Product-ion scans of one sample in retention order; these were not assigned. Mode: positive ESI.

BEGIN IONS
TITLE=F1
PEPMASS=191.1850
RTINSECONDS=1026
83.087 40
93.071 32
95.084 100
96.087 11
105.072 26
107.085 27
109.017 12
109.101 51
121.099 75
135.115 81
149.074 20
149.128 21
150.932 12
163.146 11
END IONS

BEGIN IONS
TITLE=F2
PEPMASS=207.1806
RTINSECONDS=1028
93.068 4
107.082 5
119.085 10
133.101 9
135.117 38
136.122 5
147.118 8
149.132 7
151.110 5
163.148 4
165.124 4
189.164 100
190.167 15
END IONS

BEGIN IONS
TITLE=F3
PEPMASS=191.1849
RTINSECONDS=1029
81.070 17
95.086 85
107.085 86
109.099 41
111.120 9
118.961 7
119.094 13
121.101 100
123.090 8
134.104 7
135.116 77
136.118 11
149.135 40
149.986 10
END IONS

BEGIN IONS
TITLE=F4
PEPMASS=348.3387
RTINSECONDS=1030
77.005 7
95.082 18
109.100 23
165.160 13
185.851 7
239.237 70
239.280 12
240.246 16
241.247 8
290.167 14
313.273 100
314.281 26
330.325 8
331.284 19
END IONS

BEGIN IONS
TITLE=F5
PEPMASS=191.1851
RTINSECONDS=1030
79.054 7
93.068 26
95.085 96
96.099 7
107.084 39
109.100 37
110.105 13
121.101 96
122.105 14
123.115 9
134.104 11
135.116 100
149.135 16
177.156 8
END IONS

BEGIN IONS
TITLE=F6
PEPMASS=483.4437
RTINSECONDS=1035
149.132 6
163.151 6
177.164 21
189.162 6
195.175 10
203.182 9
217.199 6
217.204 6
231.209 6
407.363 29
409.379 6
425.378 100
426.384 23
442.403 6
END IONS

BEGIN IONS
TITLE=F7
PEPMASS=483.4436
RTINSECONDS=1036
109.099 4
177.164 12
189.162 12
195.174 9
203.181 16
205.193 4
217.198 7
221.191 6
229.195 4
407.366 44
408.371 7
425.377 100
426.380 26
442.408 8
END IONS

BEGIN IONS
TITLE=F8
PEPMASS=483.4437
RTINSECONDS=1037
177.164 11
189.164 11
195.174 7
203.179 13
205.194 4
217.194 8
221.190 4
407.366 31
408.371 7
425.377 100
426.381 25
442.404 7
END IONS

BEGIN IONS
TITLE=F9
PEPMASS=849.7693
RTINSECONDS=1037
177.164 10
189.164 9
195.175 7
203.180 15
205.196 3
217.196 5
221.190 4
407.367 36
408.371 12
425.378 100
426.381 32
427.385 4
END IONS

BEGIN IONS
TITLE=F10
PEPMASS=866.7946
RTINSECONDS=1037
177.164 6
189.164 4
195.176 6
203.180 7
407.368 20
408.370 6
425.378 100
426.381 33
427.383 5
442.404 29
443.407 10
END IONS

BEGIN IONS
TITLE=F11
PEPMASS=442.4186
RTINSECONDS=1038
177.164 12
189.164 11
191.180 4
195.174 5
203.180 21
204.183 4
205.195 5
217.195 7
221.191 6
407.368 46
408.371 14
425.380 100
426.382 32
427.385 5
END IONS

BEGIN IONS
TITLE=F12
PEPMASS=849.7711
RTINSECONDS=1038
177.164 8
189.164 7
195.175 5
203.180 11
217.195 4
407.367 28
408.371 9
425.379 100
426.381 26
427.384 3
END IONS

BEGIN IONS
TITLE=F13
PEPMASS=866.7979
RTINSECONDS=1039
177.164 5
189.164 5
195.175 6
203.180 7
407.367 20
408.370 7
425.378 100
426.381 34
427.384 4
442.404 32
443.406 11
END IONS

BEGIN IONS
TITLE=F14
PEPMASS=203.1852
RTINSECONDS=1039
83.083 17
93.070 19
95.085 75
107.088 19
109.099 65
119.085 52
121.098 50
123.117 16
133.101 64
134.110 21
147.115 100
148.123 28
161.133 79
175.142 14
END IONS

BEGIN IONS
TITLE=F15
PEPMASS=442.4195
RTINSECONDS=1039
177.164 14
189.164 12
191.180 4
195.175 5
203.180 24
204.184 4
205.195 5
217.196 8
221.191 6
407.369 55
408.371 16
425.381 100
426.383 40
427.385 5
END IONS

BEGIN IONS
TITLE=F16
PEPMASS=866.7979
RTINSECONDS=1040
177.164 4
189.164 4
195.175 5
203.179 5
407.367 18
408.370 5
425.379 100
426.381 29
427.383 4
442.404 30
443.407 10
END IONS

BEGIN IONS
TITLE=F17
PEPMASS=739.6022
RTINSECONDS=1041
251.089 3
262.145 4
290.138 5
306.133 4
308.149 100
309.152 18
324.142 3
326.159 23
420.273 7
438.284 18
439.289 5
550.409 18
551.412 7
662.535 4
END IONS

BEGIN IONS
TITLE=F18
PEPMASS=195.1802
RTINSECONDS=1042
81.068 5
95.087 3
97.101 3
107.085 9
121.099 11
123.119 13
135.115 8
149.131 5
177.163 100
178.167 6
195.179 7
END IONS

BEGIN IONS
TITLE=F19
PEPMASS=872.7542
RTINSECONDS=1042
426.382 3
427.386 5
447.360 100
448.362 31
449.365 4
465.370 79
466.374 27
467.381 4
708.645 3
END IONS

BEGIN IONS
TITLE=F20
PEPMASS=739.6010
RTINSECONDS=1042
262.145 3
290.139 4
306.133 4
308.149 100
309.152 19
326.159 15
420.274 10
438.284 16
439.286 4
550.409 25
551.413 9
662.536 4
END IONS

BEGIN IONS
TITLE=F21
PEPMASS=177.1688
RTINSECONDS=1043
79.058 18
81.066 13
83.085 16
95.102 21
107.088 65
117.938 13
121.101 100
135.116 39
136.072 13
141.092 15
149.132 18
150.132 16
160.063 16
160.085 13
END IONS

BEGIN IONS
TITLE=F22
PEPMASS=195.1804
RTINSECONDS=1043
121.102 10
123.125 13
133.104 15
135.123 22
136.119 13
149.132 13
151.098 9
172.966 16
177.165 100
178.099 12
178.168 11
END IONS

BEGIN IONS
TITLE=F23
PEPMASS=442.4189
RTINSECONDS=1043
163.149 9
177.164 10
189.164 4
203.180 7
205.196 6
217.195 5
231.211 8
245.227 6
299.273 9
407.368 30
408.371 10
425.380 100
426.382 31
427.384 5
END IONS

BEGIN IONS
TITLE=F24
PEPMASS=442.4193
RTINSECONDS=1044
163.149 11
177.164 10
191.180 3
203.180 7
205.196 7
217.196 4
231.212 9
245.227 6
299.274 10
407.369 31
408.371 10
425.381 100
426.383 30
427.386 4
END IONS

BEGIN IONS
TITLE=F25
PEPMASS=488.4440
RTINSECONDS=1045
89.023 25
113.132 20
117.018 7
135.029 100
201.149 10
247.154 29
359.279 27
426.380 19
447.360 40
448.363 16
465.369 33
466.373 9
471.403 23
472.409 8
END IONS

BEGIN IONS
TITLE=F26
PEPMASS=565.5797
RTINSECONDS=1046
191.180 66
192.181 19
281.295 67
282.279 73
283.282 15
299.305 100
309.328 53
310.313 53
327.336 95
425.378 48
426.381 16
547.442 58
548.445 30
549.443 17
END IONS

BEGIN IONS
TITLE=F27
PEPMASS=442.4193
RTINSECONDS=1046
163.148 10
177.164 9
191.180 3
203.180 5
205.196 6
217.196 4
231.212 8
245.227 6
299.274 10
407.368 27
408.371 10
425.380 100
426.382 27
427.385 4
END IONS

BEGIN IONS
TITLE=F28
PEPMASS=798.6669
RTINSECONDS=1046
618.579 14
619.585 7
636.592 100
637.594 45
638.594 7
END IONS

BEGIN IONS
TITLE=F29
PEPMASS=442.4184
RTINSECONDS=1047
163.148 11
175.148 4
177.165 11
203.181 7
205.196 7
217.196 5
231.211 9
245.227 7
299.274 11
407.368 29
408.371 10
425.380 100
426.382 28
427.385 5
END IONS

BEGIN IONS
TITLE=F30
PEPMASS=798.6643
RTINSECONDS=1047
618.580 18
619.584 8
636.592 100
637.595 50
638.595 12
END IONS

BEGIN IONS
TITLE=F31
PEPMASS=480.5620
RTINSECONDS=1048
111.118 3
163.146 5
177.164 4
241.144 3
245.226 4
299.280 6
407.365 21
421.372 3
425.377 100
426.383 4
433.299 6
439.388 4
442.402 17
478.399 4
END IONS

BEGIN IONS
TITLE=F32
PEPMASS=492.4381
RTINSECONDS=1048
171.015 4
223.121 3
457.389 10
458.385 4
475.399 100
476.400 40
477.403 17
490.420 3
END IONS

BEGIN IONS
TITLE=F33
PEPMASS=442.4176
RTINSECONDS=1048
163.148 13
177.165 14
189.164 6
203.180 13
205.196 8
217.196 7
231.212 12
245.226 8
299.274 13
407.368 40
408.371 14
425.379 100
426.382 35
427.383 6
END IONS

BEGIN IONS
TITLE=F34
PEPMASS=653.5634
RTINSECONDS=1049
190.122 4
192.140 6
225.077 9
262.107 14
264.124 100
265.127 17
280.118 22
281.121 5
282.134 68
283.136 12
394.259 16
395.260 4
409.384 6
506.383 3
END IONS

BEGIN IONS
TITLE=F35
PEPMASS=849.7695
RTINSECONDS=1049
163.149 5
177.165 5
203.179 5
205.195 3
217.196 3
231.211 5
245.229 4
299.272 5
407.367 23
408.370 7
425.377 100
426.380 32
427.383 4
END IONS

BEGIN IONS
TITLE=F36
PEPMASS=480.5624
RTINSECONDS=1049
71.085 6
163.146 5
179.181 5
191.191 6
226.221 5
269.230 5
299.273 6
407.371 16
425.377 100
439.385 16
442.404 27
463.351 5
478.399 5
END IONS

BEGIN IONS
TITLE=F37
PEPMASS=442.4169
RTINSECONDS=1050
163.148 13
177.164 13
189.164 6
203.180 12
205.194 7
217.195 7
231.211 9
245.227 7
299.273 12
407.368 43
408.370 14
425.379 100
426.381 37
427.387 6
END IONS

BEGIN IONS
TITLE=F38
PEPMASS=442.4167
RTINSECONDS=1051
163.148 12
177.164 13
189.164 7
203.179 13
205.196 7
217.195 7
231.212 9
245.227 7
299.275 10
407.368 37
408.370 13
425.378 100
426.381 33
427.382 5
END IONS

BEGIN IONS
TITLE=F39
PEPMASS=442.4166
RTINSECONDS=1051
163.148 14
177.163 15
189.165 7
191.180 7
203.180 15
205.196 8
217.195 6
231.211 11
245.227 7
299.274 11
407.367 40
408.371 13
425.378 100
426.381 35
END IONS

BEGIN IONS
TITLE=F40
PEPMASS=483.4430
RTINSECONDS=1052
163.148 9
177.162 6
191.175 3
203.181 4
207.176 3
231.206 4
299.276 5
407.369 29
408.372 5
425.378 100
425.434 7
426.383 16
442.400 4
481.553 30
END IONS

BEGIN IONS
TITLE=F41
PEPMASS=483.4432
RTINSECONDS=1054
109.100 4
163.149 11
177.166 11
195.175 6
203.180 6
205.196 5
231.216 9
245.228 7
299.272 7
407.367 31
408.367 8
425.378 100
426.380 24
481.557 11
END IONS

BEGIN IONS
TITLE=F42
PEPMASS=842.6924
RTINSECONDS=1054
280.264 5
662.609 14
663.613 6
680.619 100
681.622 47
682.626 10
END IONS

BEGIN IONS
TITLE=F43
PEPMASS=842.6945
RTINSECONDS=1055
280.264 4
662.609 12
663.613 6
680.620 100
681.623 48
682.626 10
END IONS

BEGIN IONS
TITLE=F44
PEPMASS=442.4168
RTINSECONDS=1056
109.101 6
163.149 28
177.164 32
195.175 7
203.180 6
205.196 7
217.197 6
231.211 23
245.228 13
299.274 15
407.367 43
408.371 15
425.379 100
426.382 37
END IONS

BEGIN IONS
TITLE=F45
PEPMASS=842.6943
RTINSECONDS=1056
280.263 4
662.609 14
663.610 6
680.620 100
681.623 50
682.623 10
END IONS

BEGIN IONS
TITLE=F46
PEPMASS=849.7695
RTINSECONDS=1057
163.149 16
177.164 15
195.175 6
217.194 3
231.212 15
245.227 8
299.273 6
407.367 23
408.371 8
425.377 100
426.382 29
427.386 3
END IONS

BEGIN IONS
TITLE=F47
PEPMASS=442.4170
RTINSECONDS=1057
163.149 31
177.164 27
195.175 8
203.181 7
205.196 6
217.197 7
231.211 24
245.227 13
299.274 16
407.367 41
408.371 15
425.379 100
426.382 38
427.386 6
END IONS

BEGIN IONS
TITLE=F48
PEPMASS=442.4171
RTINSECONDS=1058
163.149 27
177.165 27
195.176 7
203.181 7
205.196 7
217.195 5
231.212 24
245.227 12
299.275 16
407.368 40
408.371 14
425.379 100
426.382 35
427.384 5
END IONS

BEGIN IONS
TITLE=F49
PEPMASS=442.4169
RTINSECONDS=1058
163.148 22
177.165 23
195.175 7
203.180 4
205.196 5
217.195 6
231.212 20
245.227 11
299.273 13
407.369 37
408.370 13
425.378 100
426.382 36
427.386 4
END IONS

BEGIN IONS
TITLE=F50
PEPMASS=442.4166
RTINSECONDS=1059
109.101 4
163.148 24
177.164 20
195.175 5
203.181 5
217.195 5
231.211 18
245.227 7
299.274 12
407.367 35
408.372 12
425.379 100
426.381 38
427.386 5
END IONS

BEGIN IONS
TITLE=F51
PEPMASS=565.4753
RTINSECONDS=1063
127.113 7
133.103 6
149.131 9
191.180 100
192.182 13
203.180 15
205.195 6
217.195 20
299.306 8
327.337 7
425.377 62
426.380 20
547.438 18
548.437 6
END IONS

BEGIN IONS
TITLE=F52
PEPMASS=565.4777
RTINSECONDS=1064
133.099 7
135.117 8
149.131 8
189.163 8
191.180 100
192.183 18
203.179 13
217.196 23
235.207 7
407.365 8
425.377 69
426.380 26
547.439 18
548.441 7
END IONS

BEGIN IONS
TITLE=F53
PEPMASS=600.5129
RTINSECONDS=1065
88.075 7
109.099 7
149.132 9
191.179 92
192.183 14
203.181 12
205.196 9
217.195 22
235.206 8
409.387 9
425.378 100
426.382 30
443.388 22
565.464 8
END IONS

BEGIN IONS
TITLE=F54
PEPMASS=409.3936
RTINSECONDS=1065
95.085 39
109.101 45
121.101 21
123.117 28
135.116 26
137.132 38
149.133 53
163.148 37
189.164 24
191.180 100
203.179 41
205.196 65
217.196 48
219.211 37
END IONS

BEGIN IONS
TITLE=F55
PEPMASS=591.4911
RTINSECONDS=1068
95.085 9
109.101 9
133.100 8
149.132 15
161.133 8
189.164 9
191.179 100
192.183 16
203.179 18
217.194 21
233.188 12
407.369 8
425.378 58
426.381 18
END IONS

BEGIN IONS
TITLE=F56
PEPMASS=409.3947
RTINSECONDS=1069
95.085 26
109.100 37
123.116 23
135.117 24
137.132 25
149.133 48
163.148 31
191.180 100
192.183 17
203.180 35
205.195 59
217.195 34
219.210 30
271.242 22
END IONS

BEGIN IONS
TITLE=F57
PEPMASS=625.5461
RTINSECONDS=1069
95.085 6
137.132 10
149.132 6
189.165 9
191.180 14
203.181 7
205.195 10
229.195 23
271.242 7
409.382 100
410.385 31
427.394 10
607.389 12
608.393 6
END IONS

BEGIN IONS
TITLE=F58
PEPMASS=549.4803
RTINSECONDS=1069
109.101 17
135.117 14
149.132 16
163.148 17
189.164 12
191.180 100
192.184 16
203.179 13
205.196 16
217.196 22
219.211 19
409.382 55
410.385 18
411.361 21
END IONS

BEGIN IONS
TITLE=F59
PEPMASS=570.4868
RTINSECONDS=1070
109.065 9
113.132 5
153.055 3
181.050 89
182.052 10
199.060 100
200.064 10
311.184 17
312.188 4
423.307 3
END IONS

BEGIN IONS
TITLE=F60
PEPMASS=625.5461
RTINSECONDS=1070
137.132 11
189.162 5
191.179 12
203.180 6
205.196 8
217.194 6
229.195 13
409.383 100
410.387 27
425.374 6
427.391 7
551.329 12
607.391 41
608.392 16
END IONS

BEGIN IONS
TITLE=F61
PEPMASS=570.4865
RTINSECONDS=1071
109.065 9
153.054 3
181.050 88
182.054 8
199.060 100
200.063 10
311.183 16
312.186 4
423.307 3
END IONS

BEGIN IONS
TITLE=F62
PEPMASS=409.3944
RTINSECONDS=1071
95.085 24
109.101 43
123.116 25
135.117 25
137.132 34
149.132 51
163.148 38
191.180 100
203.180 38
205.196 64
217.196 38
219.211 40
271.241 18
407.367 22
END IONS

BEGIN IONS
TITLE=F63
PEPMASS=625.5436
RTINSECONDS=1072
109.101 6
137.132 11
189.165 5
191.180 16
203.180 7
205.195 10
217.196 6
229.195 10
409.383 100
410.387 23
425.378 6
551.328 10
607.391 28
608.394 10
END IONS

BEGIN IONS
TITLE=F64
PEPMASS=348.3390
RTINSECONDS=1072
74.032 21
86.107 24
96.014 20
109.103 24
111.951 21
230.138 33
239.125 19
239.235 41
290.163 68
296.024 18
313.274 100
314.272 44
329.343 23
331.311 30
END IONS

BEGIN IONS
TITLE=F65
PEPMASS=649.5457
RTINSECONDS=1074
88.073 50
123.115 32
135.117 22
137.132 31
191.180 32
192.181 21
203.176 22
217.194 23
239.145 18
409.386 100
425.381 51
427.386 18
601.486 54
602.481 20
END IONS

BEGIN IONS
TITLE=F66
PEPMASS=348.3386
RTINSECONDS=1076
83.085 11
95.085 9
179.145 6
221.224 11
239.238 81
240.242 10
290.158 7
313.273 100
314.277 13
314.306 7
329.268 7
330.317 7
331.288 18
332.292 8
END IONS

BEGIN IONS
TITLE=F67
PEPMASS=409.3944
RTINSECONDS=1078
95.085 26
109.100 37
123.117 27
135.117 26
137.132 27
149.132 42
163.148 38
189.164 20
191.180 100
203.180 33
205.196 46
217.196 49
219.211 41
407.368 42
END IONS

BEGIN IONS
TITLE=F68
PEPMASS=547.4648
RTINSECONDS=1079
123.080 23
137.132 16
189.163 13
229.197 16
255.211 22
269.227 100
270.231 20
283.242 15
297.259 28
407.367 72
408.372 24
409.309 41
410.312 12
437.339 13
END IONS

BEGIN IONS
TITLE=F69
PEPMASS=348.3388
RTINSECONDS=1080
129.053 7
151.095 8
221.225 9
230.144 10
239.238 57
240.240 20
257.245 7
313.273 100
314.280 20
315.287 7
329.292 9
330.319 17
331.295 31
332.289 10
END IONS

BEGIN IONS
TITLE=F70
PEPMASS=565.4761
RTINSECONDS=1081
109.100 6
135.117 7
149.133 9
189.163 7
191.180 100
192.183 16
203.180 13
217.195 23
235.206 8
407.368 9
425.378 63
426.380 22
547.439 13
548.439 7
END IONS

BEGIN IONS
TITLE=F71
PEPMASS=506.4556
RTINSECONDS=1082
471.403 6
475.398 3
489.415 100
490.417 38
491.416 14
END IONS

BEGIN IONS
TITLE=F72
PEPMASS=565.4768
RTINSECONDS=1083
95.084 5
135.117 6
147.116 5
149.132 9
189.163 7
191.180 100
192.183 14
203.180 11
217.196 18
235.206 8
407.367 9
425.378 69
426.381 21
547.439 13
END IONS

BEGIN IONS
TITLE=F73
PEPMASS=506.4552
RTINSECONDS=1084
471.406 8
489.415 100
490.416 43
491.419 15
END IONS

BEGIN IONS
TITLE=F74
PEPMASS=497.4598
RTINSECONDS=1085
109.101 10
123.119 20
149.133 22
161.131 10
163.148 23
189.160 9
201.161 10
205.196 13
219.172 25
219.212 61
421.381 12
439.391 100
440.393 22
478.397 12
END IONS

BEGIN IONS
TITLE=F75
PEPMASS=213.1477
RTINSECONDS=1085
93.995 8
111.037 17
129.050 56
131.028 14
145.042 61
146.041 7
148.975 7
162.997 9
177.111 7
179.100 14
195.132 100
196.138 11
197.113 34
198.118 13
END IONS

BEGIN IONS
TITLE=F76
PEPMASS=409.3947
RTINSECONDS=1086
95.085 41
109.101 55
123.117 31
135.116 20
137.133 41
149.132 51
163.148 44
189.163 16
191.180 86
203.180 28
205.195 49
217.195 30
219.212 100
220.215 17
END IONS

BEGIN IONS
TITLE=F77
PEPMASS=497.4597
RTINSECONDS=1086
109.102 15
123.116 11
135.115 10
149.132 12
163.147 17
177.165 10
205.193 10
219.176 25
219.211 66
220.214 9
315.271 12
355.293 17
439.393 100
440.397 27
END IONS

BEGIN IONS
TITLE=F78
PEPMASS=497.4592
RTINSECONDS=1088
95.085 14
109.101 10
123.116 14
149.132 12
163.148 19
177.165 12
219.173 24
219.212 53
315.268 9
355.300 9
421.382 14
439.394 100
440.401 22
478.398 13
END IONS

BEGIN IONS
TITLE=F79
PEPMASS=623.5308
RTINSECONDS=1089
109.100 6
137.133 8
149.134 4
165.091 8
177.164 9
191.179 17
203.180 9
205.195 10
217.195 7
229.196 9
231.211 6
409.383 100
410.386 12
425.377 12
END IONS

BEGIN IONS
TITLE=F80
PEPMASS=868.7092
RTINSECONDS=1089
688.621 13
689.616 5
706.633 100
707.634 48
708.641 10
END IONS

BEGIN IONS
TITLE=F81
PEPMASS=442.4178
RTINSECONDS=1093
109.101 14
123.117 6
125.096 16
127.111 12
149.133 10
163.147 7
191.180 25
203.180 9
205.194 15
217.195 7
407.366 20
408.368 7
425.378 100
426.380 31
END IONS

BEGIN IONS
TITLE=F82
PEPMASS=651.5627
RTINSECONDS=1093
88.076 100
109.101 12
137.132 10
163.148 6
191.178 8
205.196 8
209.116 5
217.191 6
219.214 6
229.198 6
409.382 66
410.382 17
425.376 10
601.488 23
END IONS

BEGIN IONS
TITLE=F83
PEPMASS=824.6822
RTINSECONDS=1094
245.227 5
262.253 54
263.257 10
614.582 6
626.586 40
627.588 15
628.599 8
644.597 100
645.603 44
646.601 8
662.606 8
806.648 92
807.653 50
808.657 10
END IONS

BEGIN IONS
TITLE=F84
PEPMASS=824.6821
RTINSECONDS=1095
262.254 40
263.256 6
280.264 4
614.585 5
626.588 35
627.588 13
628.600 6
644.597 97
645.600 44
646.604 7
662.606 9
806.650 100
807.652 53
808.656 11
END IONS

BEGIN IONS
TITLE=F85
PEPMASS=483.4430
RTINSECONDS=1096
109.101 9
125.096 30
127.109 7
183.204 7
191.186 7
208.144 6
217.195 7
239.165 9
407.368 16
425.378 100
426.382 34
433.302 8
443.245 6
481.535 11
END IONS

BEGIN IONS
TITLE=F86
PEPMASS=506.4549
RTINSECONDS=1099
471.405 8
472.406 3
489.416 100
489.493 3
490.417 41
491.415 13
END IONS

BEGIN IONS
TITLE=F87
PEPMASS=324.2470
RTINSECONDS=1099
155.022 4
171.014 11
205.111 7
221.104 3
223.119 20
224.124 3
239.114 13
240.116 3
289.201 11
290.202 3
307.212 100
308.214 21
309.210 9
END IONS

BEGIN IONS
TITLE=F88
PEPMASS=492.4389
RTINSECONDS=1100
239.113 3
457.390 9
458.389 5
475.400 100
476.401 42
477.400 14
END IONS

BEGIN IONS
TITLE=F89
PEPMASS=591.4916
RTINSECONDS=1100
109.101 7
121.101 7
133.101 7
135.117 8
149.132 10
189.164 8
191.180 100
192.184 15
203.179 12
217.195 23
235.205 7
407.366 8
425.378 49
426.380 14
END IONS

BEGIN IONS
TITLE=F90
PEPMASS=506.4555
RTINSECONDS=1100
471.404 8
472.407 4
489.415 100
490.417 43
491.417 10
END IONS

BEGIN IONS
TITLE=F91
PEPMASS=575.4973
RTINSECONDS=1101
109.101 100
135.117 19
163.149 14
189.164 22
191.180 89
192.183 12
201.163 15
203.180 23
217.196 26
219.210 14
407.366 37
408.369 15
409.382 33
411.365 16
END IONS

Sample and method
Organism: Euphorbia globosa
Mass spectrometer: Maxis II q-TOF
Preparation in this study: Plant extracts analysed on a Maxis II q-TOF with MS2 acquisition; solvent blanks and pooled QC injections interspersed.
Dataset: Various plant parts
Accession: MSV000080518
